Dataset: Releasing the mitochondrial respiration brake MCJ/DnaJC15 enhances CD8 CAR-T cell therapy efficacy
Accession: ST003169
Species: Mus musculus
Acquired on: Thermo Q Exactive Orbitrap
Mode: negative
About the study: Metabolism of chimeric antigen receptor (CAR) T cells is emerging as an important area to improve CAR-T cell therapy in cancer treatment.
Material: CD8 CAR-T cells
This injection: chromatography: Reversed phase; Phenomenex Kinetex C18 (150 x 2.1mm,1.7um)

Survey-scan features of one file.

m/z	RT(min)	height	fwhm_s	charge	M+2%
464.315	2.00	6.6e5	12	-	-
293.176	2.02	9.3e6	3	1	-
152.035	2.02	9.5e5	4	-	-
697.357	2.02	9.0e5	3	-	-
214.153	2.02	7.2e5	3	-	-
708.410	2.02	6.8e5	13	-	-
608.321	2.02	8.7e5	8	-	-
207.103	2.02	6.6e5	9	-	-
257.176	2.02	6.3e5	5	-	-
225.113	2.03	2.0e6	4	1	-
638.368	2.03	3.0e6	16	-	-
704.415	2.03	2.6e6	11	1	10
387.239	2.03	1.6e6	3	1	-
937.549	2.03	7.5e5	15	1	-
922.530	2.04	1.3e6	15	1	-
890.540	2.04	8.8e5	19	1	-
694.394	2.04	7.5e5	11	-	-
652.383	2.04	2.2e6	16	1	-
568.362	2.04	1.7e6	19	-	-
718.430	2.05	2.0e6	13	-	-
936.546	2.05	1.5e6	16	-	-
639.371	2.05	9.9e5	14	1	-
664.383	2.05	6.7e5	15	1	-
229.181	2.06	7.7e5	5	-	-
167.108	2.06	7.3e5	4	-	-
191.108	2.06	6.7e5	5	-	-
209.118	2.07	1.5e6	6	1	-
277.145	2.07	3.8e6	4	1	-
153.092	2.07	1.4e6	4	1	-
227.165	2.08	8.6e5	6	1	-
143.108	2.08	1.5e6	3	1	-
239.060	2.09	2.8e6	4	1	11
223.028	2.09	9.1e5	4	-	-
719.434	2.09	8.5e5	12	1	-
305.176	2.10	6.5e6	4	1	-
758.498	2.10	7.2e5	12	-	-
229.145	2.10	4.6e6	1	1	-
99.009	2.11	1.3e6	3	-	-
904.556	2.12	1.2e6	16	-	-
285.207	2.12	9.8e5	4	1	-
297.171	2.12	9.7e5	4	1	-
239.129	2.12	2.8e6	3	1	-
465.305	2.12	1.5e6	2	1	-
429.180	2.12	6.6e5	16	-	-
365.164	2.13	2.0e6	19	-	-
420.250	2.14	1.8e6	3	-	-
71.014	2.15	1.6e6	19	-	-
325.079	2.15	1.3e6	4	-	-
134.895	2.15	1.1e6	14	-	-
243.197	2.15	9.4e5	4	-	-
374.245	2.16	9.5e5	3	1	-
434.266	2.16	8.0e5	2	1	-
211.134	2.16	1.1e6	4	1	-
157.123	2.17	1.3e7	1	1	-
71.014	2.17	1.8e6	1	-	-
255.197	2.19	2.7e6	3	1	-
487.419	2.19	1.9e6	3	-	-
145.963	2.19	1.7e6	4	-	-
366.222	2.19	1.3e6	6	-	-
249.150	2.19	9.3e5	4	1	-
463.328	2.19	6.9e5	3	-	-
582.378	2.21	2.1e6	17	1	-
71.014	2.21	1.8e6	3	-	-
389.274	2.21	8.4e5	14	1	-
428.874	2.21	7.8e5	2	-	-
430.871	2.21	6.7e5	2	-	-
453.271	2.21	2.1e6	23	1	-
171.139	2.21	1.1e6	1	-	-
116.929	2.22	2.9e6	7	-	-
411.170	2.22	2.2e6	13	-	-
375.293	2.22	6.6e7	19	1	3
315.254	2.22	2.3e7	3	1	2
351.203	2.22	2.2e7	12	1	6
467.287	2.22	2.2e6	25	-	-
366.222	2.22	1.7e6	2	-	-
225.150	2.22	1.2e6	3	1	-
403.325	2.22	9.2e5	16	-	-
352.202	2.23	1.1e6	10	1	-
257.176	2.23	4.2e7	3	1	1
83.050	2.24	9.2e5	3	-	-
519.391	2.24	4.9e6	12	1	-
134.895	2.24	2.3e6	1	-	-
313.079	2.24	1.2e6	3	-	-
564.383	2.24	7.1e5	3	-	-
307.194	2.24	6.6e5	17	-	-
587.471	2.24	5.6e6	3	1	3
378.250	2.24	8.0e5	3	1	-
171.139	2.25	6.1e6	1	1	-
563.381	2.25	2.1e6	3	-	-
145.963	2.26	1.6e6	1	-	-
116.929	2.27	1.5e7	2	-	-
305.197	2.27	9.7e6	21	1	-
449.294	2.27	8.6e5	23	1	-
403.289	2.27	7.0e5	18	-	-
365.218	2.27	1.2e7	22	1	6
391.306	2.27	2.7e6	53	1	-
501.435	2.27	1.7e6	3	1	7
134.895	2.27	1.6e6	5	-	-
775.549	2.27	1.1e6	8	-	-
863.565	2.27	9.3e5	8	-	-
306.197	2.27	6.8e5	18	-	-
477.344	2.28	7.4e5	3	1	-
389.309	2.28	8.2e7	54	-	-
313.239	2.28	1.2e6	3	-	-
837.550	2.28	7.4e5	8	1	18
776.553	2.28	6.7e5	8	-	-
470.261	2.28	6.5e5	11	-	-
327.254	2.29	1.1e6	3	1	-
71.014	2.29	2.6e6	9	-	-
271.228	2.29	1.8e6	4	1	-
116.929	2.32	2.4e7	2	-	-
145.963	2.32	1.7e6	2	-	-
269.212	2.33	1.3e6	4	1	-
443.242	2.33	7.8e5	29	-	-
117.929	2.34	3.1e6	3	-	-
425.185	2.34	1.8e6	21	-	-
145.963	2.35	1.8e6	2	-	-
297.244	2.35	1.7e6	3	1	-
366.222	2.35	1.5e6	4	-	-
185.155	2.35	1.3e6	3	1	-
134.895	2.35	1.1e6	2	-	-
515.450	2.35	7.9e5	3	1	-
114.934	2.36	1.6e6	11	-	-
134.895	2.37	1.1e6	1	-	-
341.174	2.37	4.1e6	18	1	40
145.963	2.37	1.7e6	3	-	-
257.176	2.37	9.5e5	3	-	-
165.041	2.37	9.0e5	2	-	-
71.014	2.38	2.6e6	1	-	-
118.927	2.39	9.2e5	8	-	-
71.014	2.40	2.6e6	11	-	-
117.929	2.42	3.5e6	4	-	-
145.963	2.42	1.6e6	3	-	-
116.929	2.43	2.6e7	1	-	-
366.222	2.43	8.9e5	1	-	-
116.929	2.44	2.9e7	1	-	-
117.929	2.44	3.5e6	1	-	-
199.170	2.45	1.8e6	1	-	-
329.288	2.45	7.7e5	38	-	-
199.170	2.46	3.9e6	2	1	-
145.963	2.46	1.8e6	2	-	-
530.469	2.46	1.1e6	3	1	-
366.222	2.46	9.1e5	2	-	-
505.375	2.46	6.9e5	3	-	-
529.466	2.47	2.8e6	3	-	-
134.895	2.47	1.2e6	2	-	-
299.259	2.48	8.3e5	4	1	-
390.312	2.48	1.9e7	53	1	1
311.169	2.48	2.2e6	79	1	-
536.381	2.48	1.2e6	79	1	-
265.148	2.48	1.2e6	82	1	-
297.244	2.48	1.0e6	3	1	-
248.080	2.48	9.3e5	86	-	-
366.223	2.48	8.0e5	6	-	-
251.096	2.48	7.0e5	79	-	-
399.275	2.48	6.4e5	3	-	-
145.963	2.50	1.9e6	4	-	-
117.929	2.51	3.9e6	4	-	-
134.895	2.51	1.6e6	3	-	-
112.986	2.51	7.2e5	14	-	-
116.929	2.52	3.6e7	5	-	-
117.929	2.52	3.9e6	2	-	-
257.176	2.53	6.4e5	3	1	-
271.228	2.53	6.3e5	4	-	-
134.895	2.54	1.8e6	3	-	-
116.929	2.55	3.7e7	2	1	-
297.153	2.55	7.9e5	80	-	-
117.929	2.56	4.4e6	2	-	-
114.934	2.56	2.0e6	7	-	-
65.015	2.57	7.1e5	5	-	-
116.929	2.58	4.0e7	2	-	-
145.963	2.58	1.8e6	3	-	-
213.186	2.58	7.6e5	5	1	-
114.934	2.59	2.1e6	2	-	-
116.929	2.60	4.1e7	2	-	-
117.929	2.60	4.7e6	4	-	-
134.895	2.60	2.1e6	5	-	-
136.892	2.60	7.0e5	23	-	-
112.986	2.60	6.8e5	13	-	-
71.014	2.60	2.2e6	6	-	-
145.963	2.63	1.8e6	3	-	-
116.929	2.64	3.4e7	2	-	-
145.963	2.65	1.7e6	1	-	-
145.963	2.67	1.7e6	2	-	-
116.929	2.68	3.2e7	3	-	-
145.963	2.69	1.7e6	2	-	-
533.406	2.70	4.4e6	53	1	-
227.202	2.70	1.8e6	1	-	-
145.963	2.73	1.7e6	1	-	-
557.497	2.73	3.3e6	3	1	7
325.184	2.73	1.6e6	79	-	-
227.202	2.74	6.5e6	3	1	1
117.929	2.74	3.9e6	4	-	-
134.895	2.74	1.7e6	6	-	-
158.939	2.75	2.0e6	24	1	-
145.963	2.75	1.7e6	3	-	-
116.929	2.77	3.6e7	2	-	-
253.217	2.78	2.5e6	3	1	-
583.513	2.78	8.7e5	3	1	-
158.939	2.80	2.0e6	3	-	-
145.963	2.82	1.9e6	3	-	-
134.895	2.83	1.5e6	2	-	-
145.963	2.84	1.7e6	2	-	-
116.929	2.85	4.2e7	1	-	-
117.929	2.85	4.9e6	7	-	-
134.895	2.85	2.4e6	4	-	-
112.986	2.85	6.5e5	7	-	-
145.963	2.86	1.7e6	1	-	-
117.929	2.88	4.5e6	2	-	-
116.929	2.89	4.0e7	3	1	-
71.014	2.89	1.7e6	3	-	-
241.217	2.92	2.2e6	4	1	-
71.014	2.92	1.9e6	6	-	-
571.513	2.92	9.6e5	3	1	-
145.963	2.92	1.8e6	4	-	-
116.929	2.93	4.3e7	4	-	-
112.986	2.93	6.5e5	5	-	-
136.892	2.96	7.4e5	2	-	-
277.184	2.96	6.6e5	80	-	-
145.963	2.98	1.7e6	3	-	-
339.200	3.00	8.6e5	79	-	-
118.927	3.00	1.4e6	39	1	-
116.929	3.01	4.7e7	2	-	-
112.986	3.03	6.5e5	21	-	-
145.963	3.07	1.8e6	1	-	-
367.262	3.09	5.2e6	80	-	-
366.269	3.09	2.7e6	80	-	-
118.927	3.09	1.5e6	2	-	-
114.934	3.10	2.7e6	26	-	-
116.929	3.11	5.1e7	2	-	-
145.963	3.11	1.8e6	2	-	-
365.265	3.12	1.5e7	81	-	-
158.939	3.12	3.6e6	20	-	-
586.532	3.12	3.3e6	4	-	-
118.927	3.12	1.5e6	3	-	-
417.341	3.12	1.1e6	8	1	3
117.929	3.12	6.0e6	9	-	-
71.014	3.12	1.7e6	1	-	-
729.626	3.12	9.2e5	4	-	-
116.929	3.13	4.9e7	2	-	-
255.233	3.14	3.8e7	4	1	1
585.528	3.14	8.4e6	4	-	-
136.892	3.14	1.2e6	23	-	-
368.266	3.14	9.7e5	77	1	-
587.536	3.14	6.6e5	4	1	-
116.929	3.14	4.9e7	1	1	-
117.929	3.14	5.7e6	3	-	-
71.014	3.14	1.6e6	2	-	-
145.963	3.17	1.8e6	4	-	-
281.249	3.18	2.1e6	4	1	-
71.014	3.18	1.6e6	2	-	-
71.014	3.19	1.6e6	4	-	-
116.929	3.20	4.8e7	2	-	-
158.939	3.20	4.1e6	5	-	-
145.963	3.22	1.8e6	6	-	-
158.939	3.22	3.8e6	1	-	-
117.929	3.24	5.7e6	4	-	-
117.929	3.26	5.8e6	2	-	-
71.014	3.28	1.5e6	3	-	-
116.929	3.28	5.1e7	2	1	-
117.929	3.28	5.9e6	2	-	-
116.929	3.32	5.0e7	3	-	-
71.014	3.34	1.6e6	3	-	-
136.892	3.35	1.2e6	1	-	-
145.963	3.37	1.8e6	6	-	-
221.121	3.37	9.3e5	38	-	-
71.014	3.37	1.5e6	6	-	-
136.892	3.37	1.2e6	2	-	-
116.929	3.37	5.4e7	2	1	-
117.929	3.37	6.1e6	2	-	-
136.892	3.39	1.3e6	3	-	-
116.929	3.41	5.3e7	4	-	-
117.929	3.41	6.2e6	1	1	-
145.963	3.41	1.7e6	1	-	-
221.121	3.41	9.5e5	3	-	-
114.934	3.41	2.8e6	24	-	-
118.927	3.41	1.6e6	24	-	-
145.963	3.43	1.7e6	1	-	-
136.892	3.44	1.3e6	4	-	-
117.929	3.47	6.0e6	4	-	-
71.014	3.48	1.6e6	7	-	-
216.854	3.48	9.1e5	33	-	-
145.963	3.49	1.9e6	4	-	-
136.892	3.50	1.3e6	4	-	-
510.365	3.51	2.6e6	69	-	-
116.929	3.51	5.1e7	2	1	-
134.895	3.51	4.1e6	36	-	-
145.963	3.51	1.7e6	1	-	-
117.929	3.52	5.9e6	1	-	-
158.939	3.52	4.8e6	28	-	-
145.963	3.53	1.8e6	2	-	-
116.929	3.55	5.1e7	2	-	-
117.929	3.55	6.0e6	2	-	-
116.929	3.56	5.2e7	5	-	-
511.359	3.56	3.1e6	69	-	-
117.929	3.57	6.0e6	6	-	-
136.892	3.57	1.2e6	4	-	-
145.963	3.58	1.9e6	3	-	-
71.014	3.58	1.4e6	4	-	-
343.171	3.60	1.4e6	30	-	-
118.927	3.61	1.4e6	10	-	-
509.362	3.62	8.4e6	72	-	-
341.174	3.62	3.5e6	30	-	-
512.362	3.62	9.9e5	59	-	-
275.054	3.62	7.0e5	31	-	-
136.892	3.63	1.0e6	3	-	-
116.929	3.65	3.9e7	1	-	-
116.929	3.66	4.5e7	3	-	-
114.934	3.67	2.0e6	2	-	-
145.963	3.68	1.8e6	2	-	-
71.014	3.68	1.4e6	7	-	-
136.892	3.69	7.9e5	2	-	-
221.121	3.70	1.7e6	10	1	-
116.929	3.70	3.9e7	2	1	-
533.406	3.71	5.0e6	8	1	6
365.219	3.71	2.9e6	9	1	6
305.197	3.71	2.2e6	8	1	-
239.078	3.73	1.1e6	25	1	-
375.294	3.73	2.1e7	4	1	3
519.391	3.73	3.8e6	4	1	5
351.203	3.73	2.3e6	5	1	7
613.560	3.73	1.9e6	2	1	10
145.963	3.74	1.9e6	9	-	-
283.264	3.75	1.7e7	3	1	2
128.035	3.75	1.6e6	1	-	-
88.004	3.75	1.4e6	2	-	-
697.357	3.75	9.3e5	1	1	-
786.529	3.75	8.7e5	2	1	-
722.513	3.75	6.4e5	3	1	-
165.019	3.75	3.1e6	2	1	-
810.529	3.75	9.1e5	1	1	14
770.498	3.75	6.4e5	3	1	-
558.333	3.76	9.6e5	3	1	28
134.895	3.76	3.5e6	2	-	-
890.540	3.76	1.7e6	3	1	16
568.362	3.77	6.3e6	6	1	5
904.556	3.77	2.2e6	3	1	20
638.368	3.77	1.7e6	5	1	6
652.383	3.77	1.7e6	5	1	8
136.892	3.77	1.1e6	2	-	-
582.378	3.77	9.7e6	6	1	-
141.017	3.78	3.5e6	2	1	-
127.001	3.78	1.7e6	2	-	-
89.024	3.78	1.1e6	4	-	-
134.895	3.80	4.9e6	2	-	-
136.892	3.80	1.5e6	3	-	-
239.115	3.80	1.2e6	2	1	-
96.960	3.81	1.1e6	5	-	-
664.383	3.82	8.2e5	3	1	-
255.233	3.82	1.9e6	10	1	-
315.254	3.82	1.9e6	1	1	-
191.020	3.82	1.5e6	1	-	-
134.895	3.83	2.4e6	1	-	-
594.342	3.83	1.0e6	2	1	5
458.349	3.83	7.6e5	6	-	-
276.875	3.84	9.6e5	3	-	-
122.970	3.84	8.1e5	2	-	-
608.357	3.84	2.0e6	2	1	7
584.357	3.84	8.5e5	6	1	7
98.972	3.84	6.5e5	3	-	-
145.963	3.85	1.7e6	14	-	-
96.970	3.86	3.4e6	2	-	-
505.989	3.86	1.1e6	10	1	-
116.929	3.87	2.7e6	4	-	-
191.020	3.87	2.0e6	7	1	-
78.959	3.88	7.7e5	3	-	-
96.970	3.89	3.8e6	3	-	-
116.929	3.89	3.4e6	1	-	-
116.929	3.90	3.5e6	1	-	-
196.895	3.90	2.1e6	8	-	-
78.959	3.90	7.7e5	2	-	-
96.970	3.92	3.6e6	3	-	-
194.906	3.94	2.8e6	17	-	-
78.959	3.94	6.8e5	6	-	-
116.929	3.96	4.3e6	5	-	-
216.854	3.98	1.2e6	5	-	-
116.929	4.01	4.2e6	3	-	-
216.854	4.01	1.3e6	4	-	-
294.831	4.01	9.9e5	8	1	6
179.014	4.01	8.5e5	15	1	-
116.929	4.06	3.9e6	3	-	-
96.970	4.08	1.7e6	5	-	-
141.017	4.11	2.3e6	2	-	-
127.001	4.11	1.0e6	2	-	-
127.001	4.14	1.2e6	5	1	1
141.017	4.14	2.3e6	1	1	1
116.929	4.15	3.0e6	4	-	-
145.963	4.16	1.4e6	2	-	-
96.970	4.19	1.2e6	9	-	-
116.929	4.23	2.8e6	3	-	-
127.001	4.23	7.1e5	3	-	-
145.963	4.25	1.4e6	5	-	-
116.929	4.26	2.6e6	4	-	-
116.929	4.31	2.3e6	1	-	-
141.017	4.32	9.4e5	5	-	-
96.970	4.34	8.4e5	2	-	-
145.963	4.36	1.3e6	2	-	-
194.906	4.37	1.2e6	14	-	-
96.970	4.37	7.9e5	1	-	-
145.963	4.38	1.5e6	2	-	-
